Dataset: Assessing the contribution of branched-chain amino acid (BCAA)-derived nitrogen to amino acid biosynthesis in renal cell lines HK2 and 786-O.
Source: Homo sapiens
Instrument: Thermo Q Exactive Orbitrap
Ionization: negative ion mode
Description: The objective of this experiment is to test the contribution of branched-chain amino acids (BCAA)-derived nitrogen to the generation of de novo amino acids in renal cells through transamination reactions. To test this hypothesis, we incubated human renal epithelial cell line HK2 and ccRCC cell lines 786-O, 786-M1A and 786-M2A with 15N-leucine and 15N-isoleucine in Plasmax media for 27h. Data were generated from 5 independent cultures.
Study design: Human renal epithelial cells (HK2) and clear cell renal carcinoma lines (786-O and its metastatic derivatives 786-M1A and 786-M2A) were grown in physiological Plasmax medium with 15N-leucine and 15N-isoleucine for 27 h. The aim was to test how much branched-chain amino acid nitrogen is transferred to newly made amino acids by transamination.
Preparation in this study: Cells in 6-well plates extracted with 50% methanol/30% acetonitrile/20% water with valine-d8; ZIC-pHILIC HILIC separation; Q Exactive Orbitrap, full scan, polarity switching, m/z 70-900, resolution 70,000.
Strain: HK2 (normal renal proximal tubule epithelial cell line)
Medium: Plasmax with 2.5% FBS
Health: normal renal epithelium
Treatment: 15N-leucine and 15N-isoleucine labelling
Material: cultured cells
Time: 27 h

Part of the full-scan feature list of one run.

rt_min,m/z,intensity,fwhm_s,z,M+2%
9.50,147.029,3.1e5,80,-,-
9.50,110.072,2.7e5,22,-,-
9.50,93.046,2.6e5,10,-,-
9.50,214.044,2.3e5,20,-,-
9.50,271.102,2.3e5,25,-,-
9.50,261.131,1.9e5,11,-,-
9.50,540.215,1.5e5,11,-,-
9.50,186.019,1.5e5,16,-,-
9.50,170.082,1.5e5,82,-,-
9.50,341.149,1.3e5,20,-,-
9.50,251.960,9.4e4,7,-,-
9.50,693.266,8.9e4,10,-,-
9.50,92.025,8.9e4,199,-,-
9.50,332.116,7.7e4,17,-,-
9.50,671.284,6.3e4,7,-,-
9.52,328.027,8.0e5,25,1,10
9.52,169.098,5.7e5,34,1,-
9.52,137.035,2.2e5,29,-,-
9.52,129.055,2.1e5,447,-,-
9.52,394.146,1.0e5,20,-,-
9.52,131.059,9.8e4,20,-,-
9.52,198.025,9.3e4,16,-,-
9.52,136.051,8.1e4,17,-,-
9.52,175.061,7.8e4,21,-,-
9.52,343.062,7.1e4,16,-,-
9.54,84.009,4.9e5,12,-,-
9.54,127.897,3.2e5,119,-,-
9.54,154.056,2.4e5,21,-,-
9.54,281.150,1.6e5,189,-,-
9.54,185.154,1.2e5,204,-,-
9.54,213.016,1.1e5,20,-,-
9.54,177.091,1.0e5,197,-,-
9.54,310.101,6.3e4,11,-,-
9.54,562.197,6.0e4,11,-,-
9.56,96.969,8.8e5,6,-,-
9.56,132.867,8.1e5,7,-,-
9.56,134.894,3.1e5,9,-,-
9.56,289.116,3.1e5,16,-,-
9.56,292.072,2.1e5,9,-,-
9.56,308.117,1.2e5,16,-,-
9.56,136.891,9.6e4,9,-,-
9.56,88.037,9.6e4,12,-,-
9.56,125.001,9.0e4,16,-,-
9.56,188.020,8.4e4,9,-,-
9.56,409.146,7.8e4,15,-,-
9.56,103.076,7.1e4,5,-,-
9.56,78.958,6.7e4,16,-,-
9.56,318.080,6.5e4,6,-,-
9.56,269.981,5.8e4,10,-,-
9.56,100.004,5.7e4,19,-,-
9.58,331.113,4.9e5,21,-,-
9.58,302.100,3.5e5,16,1,-
9.58,309.131,2.2e5,19,-,-
9.58,295.101,1.8e5,27,-,-
9.58,466.167,1.6e5,25,-,-
9.58,411.164,1.4e5,16,-,-
9.58,152.995,1.4e5,20,-,-
9.58,324.057,1.2e5,17,-,-
9.58,300.085,1.1e5,17,-,-
9.58,181.026,8.6e4,19,-,-
9.58,294.069,7.8e4,10,-,-
9.58,241.011,7.1e4,15,-,-
9.58,133.087,7.1e4,60,-,-
9.58,347.074,6.5e4,11,-,-
9.58,217.057,5.8e4,24,-,-
9.58,258.038,5.6e4,12,-,-
9.61,90.971,6.0e5,98,-,-
9.61,76.970,2.9e5,5,-,-
9.61,242.079,2.6e5,15,-,-
9.61,230.019,2.3e5,16,-,-
9.61,154.083,1.5e5,15,-,-
9.61,428.108,1.3e5,10,-,-
9.61,154.042,1.3e5,9,-,-
9.61,219.003,1.1e5,17,-,-
9.61,360.068,1.1e5,14,-,-
9.61,402.077,1.0e5,17,-,-
9.61,221.149,1.0e5,165,-,-
9.61,644.266,7.8e4,10,-,-
9.61,471.146,6.6e4,14,-,-
9.61,203.028,6.4e4,25,-,-
9.63,192.988,5.9e5,17,-,-
9.63,226.048,5.0e5,17,1,-
9.63,176.043,3.9e5,35,-,-
9.63,340.077,1.6e5,19,-,-
9.63,154.043,1.0e5,9,-,-
9.63,207.003,9.7e4,17,-,-
9.63,254.988,8.6e4,17,-,-
9.63,381.109,8.4e4,17,-,-
9.63,282.091,7.9e4,15,-,-
9.65,96.969,7.3e5,10,-,-
9.65,103.040,1.1e5,61,-,-
9.65,316.116,1.1e5,17,-,-
9.65,223.133,8.7e4,191,-,-
9.65,94.030,6.6e4,56,-,-
9.65,575.197,6.1e4,12,-,-
9.65,171.013,5.9e4,6,-,-
9.67,129.092,6.7e5,15,-,-
9.67,154.068,2.0e5,11,-,-
9.67,159.066,1.4e5,122,-,-
9.67,214.970,7.5e4,15,-,-
9.67,199.133,5.9e4,54,-,-
9.69,116.928,5.2e5,5,-,-
9.69,108.012,4.7e5,9,-,-
9.69,281.977,4.0e5,12,-,-
9.69,288.075,2.0e5,14,-,-
9.69,261.063,1.4e5,11,-,-
9.69,155.107,8.3e4,188,-,-
9.71,98.024,2.5e5,119,-,-
9.71,285.063,2.0e5,14,-,-
9.71,219.186,1.0e5,45,-,-
9.71,253.958,6.9e4,13,-,-
9.73,251.960,1.1e5,16,-,-
9.73,94.993,1.0e5,30,-,-
9.73,347.102,8.4e4,87,-,-
9.73,359.954,8.1e4,13,-,-
9.73,420.117,7.7e4,12,-,-
9.73,94.983,6.7e4,33,-,-
9.73,446.041,5.7e4,18,-,-
9.75,406.004,1.1e5,15,-,-
9.75,298.000,5.6e4,19,-,-
9.77,116.928,7.7e5,5,-,-
9.77,239.039,3.5e5,35,-,-
9.77,164.035,3.0e5,116,-,-
9.77,231.098,8.4e4,13,-,-
9.79,382.074,1.7e5,15,-,-
9.79,132.923,5.7e4,41,-,-
9.81,173.957,7.8e5,29,1,-
9.81,90.971,7.3e5,14,-,-
9.81,193.035,2.5e5,25,-,-
9.81,374.093,1.1e5,20,-,-
9.81,172.949,5.9e4,19,-,-
9.83,103.999,5.1e5,10,-,-
9.83,102.056,4.4e5,14,-,-
9.83,76.970,3.3e5,14,-,-
9.83,128.035,1.6e5,5,-,-
9.83,142.917,1.3e5,50,-,-
9.83,219.166,9.1e4,68,-,-
9.83,119.048,6.8e4,16,-,-
9.83,206.046,5.6e4,40,-,-
9.86,400.867,6.8e4,14,-,-
9.86,258.981,5.7e4,19,-,-
9.88,208.934,9.1e5,5,-,-
9.88,96.969,8.3e5,11,-,-
9.88,84.009,5.0e5,20,-,-
9.88,210.931,3.8e5,6,-,-
9.88,286.911,3.6e5,6,-,-
9.88,146.965,3.6e5,11,-,-
9.88,136.863,2.0e5,6,-,-
9.88,134.894,1.9e5,4,-,-
9.88,288.908,1.6e5,6,-,-
9.88,140.919,1.3e5,41,-,-
9.88,209.934,9.3e4,8,-,-
9.88,275.053,7.4e4,6,-,-
9.88,328.878,5.8e4,15,-,-
9.88,312.913,5.6e4,16,-,-
9.90,294.903,1.3e5,20,-,-
9.90,94.977,6.4e4,30,-,-
9.92,122.967,1.3e5,51,-,-
9.96,116.928,8.1e5,14,-,-
9.96,131.046,5.8e5,4,-,-
9.98,239.076,8.4e4,11,-,-
10.00,121.029,8.6e5,31,-,-
10.00,103.999,4.9e5,5,-,-
10.00,117.928,1.1e5,44,-,-
10.00,302.072,1.0e5,14,-,-
10.02,207.036,1.6e5,15,-,-
10.02,145.055,8.2e4,11,-,-
10.02,378.972,7.5e4,15,-,-
10.04,167.043,6.6e5,18,1,-
10.04,129.092,6.0e5,16,-,-
10.04,230.039,3.9e5,19,1,-
10.04,325.124,1.4e5,15,-,-
10.04,385.146,9.6e4,11,-,-
10.04,229.043,8.5e4,14,-,-
10.06,319.026,8.9e5,13,-,-
10.06,127.051,6.7e5,14,1,-
10.06,113.035,6.3e5,6,-,-
10.06,103.999,5.4e5,19,-,-
10.06,128.035,4.7e5,14,1,-
10.06,313.112,4.4e5,10,-,-
10.06,322.112,1.6e5,14,-,-
10.06,397.004,1.6e5,13,1,-
10.06,78.919,1.5e5,46,-,-
10.06,273.007,1.2e5,18,-,-
10.06,313.000,1.1e5,18,-,-
10.06,320.024,1.0e5,14,-,-
10.06,101.072,5.6e4,10,-,-
10.09,105.936,8.2e5,14,-,-
10.09,196.866,2.4e5,48,-,-
10.09,403.555,2.1e5,16,2,-
10.09,308.097,1.3e5,14,-,-
10.09,171.847,1.1e5,33,-,-
10.09,125.035,8.9e4,14,-,-
10.09,300.093,7.6e4,11,-,-
10.09,198.864,6.8e4,26,-,-
10.09,128.048,6.5e4,11,-,-
10.09,236.952,6.0e4,33,-,-
10.11,305.011,7.3e5,14,-,-
10.11,299.097,6.8e5,11,1,-
10.11,168.043,4.9e5,21,-,-
